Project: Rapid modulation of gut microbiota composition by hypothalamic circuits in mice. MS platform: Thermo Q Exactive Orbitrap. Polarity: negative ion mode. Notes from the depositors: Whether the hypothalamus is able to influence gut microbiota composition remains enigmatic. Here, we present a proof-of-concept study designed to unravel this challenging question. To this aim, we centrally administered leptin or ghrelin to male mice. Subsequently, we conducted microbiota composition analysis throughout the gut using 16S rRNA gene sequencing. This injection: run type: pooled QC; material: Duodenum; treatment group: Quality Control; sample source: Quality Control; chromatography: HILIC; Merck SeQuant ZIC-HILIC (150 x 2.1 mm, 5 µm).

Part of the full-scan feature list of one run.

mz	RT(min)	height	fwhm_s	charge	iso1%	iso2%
90.9855	17.20	7.2e4	100	-	-	-
255.1099	17.20	6.7e4	13	-	-	-
92.0351	17.20	5.5e4	135	-	-	-
170.9453	17.20	5.2e4	145	-	-	-
152.9971	17.20	3.9e4	39	-	-	-
232.9447	17.20	3.5e4	26	-	-	-
75.0090	17.25	4.7e5	964	-	-	-
228.9992	17.25	1.7e5	84	-	-	-
90.9890	17.25	9.3e4	45	-	-	-
91.0215	17.25	7.7e4	32	-	-	-
295.2279	17.25	4.2e4	22	-	-	-
316.9483	17.25	3.1e4	26	-	-	-
143.0362	17.25	2.9e4	51	-	-	-
102.0206	17.31	3.4e5	16	-	-	-
116.0367	17.31	2.7e5	19	-	-	-
142.0520	17.31	2.6e5	16	-	-	-
90.9807	17.31	1.5e5	19	-	-	-
313.2386	17.31	1.1e5	19	-	-	-
187.0985	17.31	9.2e4	151	-	-	-
129.0335	17.31	8.9e4	55	-	-	-
136.0358	17.31	7.4e4	51	-	-	-
201.1251	17.31	6.7e4	16	-	-	-
185.0575	17.31	5.4e4	96	-	-	-
174.0418	17.31	4.6e4	93	-	-	-
91.0273	17.36	4.9e5	26	-	-	-
91.0142	17.36	1.6e5	26	-	-	-
248.9604	17.36	1.1e5	235	-	-	-
176.0394	17.36	3.6e4	16	-	-	-
187.9351	17.36	3.5e4	61	-	-	-
114.9910	17.36	3.5e4	35	-	-	-
299.9190	17.36	3.3e4	35	-	-	-
90.9809	17.41	4.6e5	71	-	-	-
148.9712	17.41	1.4e5	231	-	-	-
90.9931	17.41	1.2e5	19	-	-	-
181.9481	17.41	8.0e4	154	-	-	-
90.9836	17.41	5.9e4	32	-	-	-
154.9200	17.41	4.4e4	61	-	-	-
83.0256	17.47	1.2e5	64	-	-	-
232.9320	17.52	3.3e4	32	-	-	-
266.9149	17.58	2.7e4	32	-	-	-
268.1047	17.63	5.1e4	19	-	-	-
226.0654	17.63	4.1e4	106	-	-	-
125.0257	17.68	1.1e5	16	-	-	-
187.8736	17.68	3.3e4	55	-	-	-
206.9223	17.68	3.1e4	32	-	-	-
248.0778	17.68	2.3e4	19	-	-	-
180.9739	17.74	2.2e5	222	-	-	-
182.9975	17.74	1.0e5	54	-	-	-
159.9663	17.74	5.6e4	225	-	-	-
188.9339	17.74	5.1e4	67	-	-	-
115.0413	17.74	4.4e4	87	-	-	-
190.0190	17.74	4.2e4	83	-	-	-
186.8650	17.74	2.8e4	19	-	-	-
326.9036	17.79	7.0e4	67	-	-	-
241.0942	17.79	4.7e4	19	-	-	-
213.9114	17.79	4.6e4	109	-	-	-
467.3017	17.79	4.3e4	26	-	-	-
119.0363	17.79	3.5e4	38	-	-	-
259.8156	17.79	3.2e4	22	-	-	-
178.9782	17.84	3.6e4	42	-	-	-
88.9886	17.89	5.6e4	58	-	-	-
213.8840	17.89	4.0e4	55	-	-	-
225.9269	17.89	3.8e4	87	-	-	-
197.8087	17.89	2.8e4	22	-	-	-
275.9059	17.95	7.9e4	131	-	-	-
94.0121	17.95	6.9e4	138	-	-	-
159.0674	17.95	4.4e4	55	-	-	-
126.0210	17.95	4.1e4	80	-	-	-
316.9481	17.95	3.9e4	26	-	-	-
159.9874	17.95	3.4e4	51	-	-	-
243.0096	17.95	3.0e4	32	-	-	-
175.9695	17.95	2.8e4	35	-	-	-
126.8822	18.00	7.7e4	135	-	-	-
289.9021	18.00	5.0e4	29	-	-	-
173.0576	18.00	3.9e4	26	-	-	-
172.9422	18.00	3.8e4	29	-	-	-
107.9951	18.06	8.0e4	135	-	-	-
73.9708	18.06	3.6e4	54	-	-	-
229.0062	18.11	7.2e4	109	-	-	-
90.9815	18.16	4.4e5	48	-	-	-
313.0983	18.16	4.5e4	141	-	-	-
271.2276	18.16	3.3e4	22	-	-	-
90.9911	18.22	1.4e5	19	-	-	-
154.0587	18.22	4.5e4	45	-	-	-
780.2748	18.22	4.1e4	16	-	-	-
91.0272	18.27	4.4e5	10	-	-	-
91.0182	18.27	1.1e5	64	-	-	-
145.9509	18.27	5.4e4	225	-	-	-
147.0311	18.27	3.6e4	42	-	-	-
68.9958	18.32	3.3e5	87	-	-	-
94.9725	18.32	5.3e4	32	-	-	-
248.8871	18.32	4.6e4	112	-	-	-
82.9467	18.32	3.2e4	74	-	-	-
90.9805	18.38	4.2e5	26	-	-	-
296.9816	18.38	3.9e4	58	-	-	-
91.0277	18.43	4.1e5	35	-	-	-
246.1460	18.43	1.5e5	13	-	-	-
134.0505	18.43	4.4e4	22	-	-	-
69.0095	18.43	4.0e4	115	-	-	-
333.9385	18.43	3.6e4	26	-	-	-
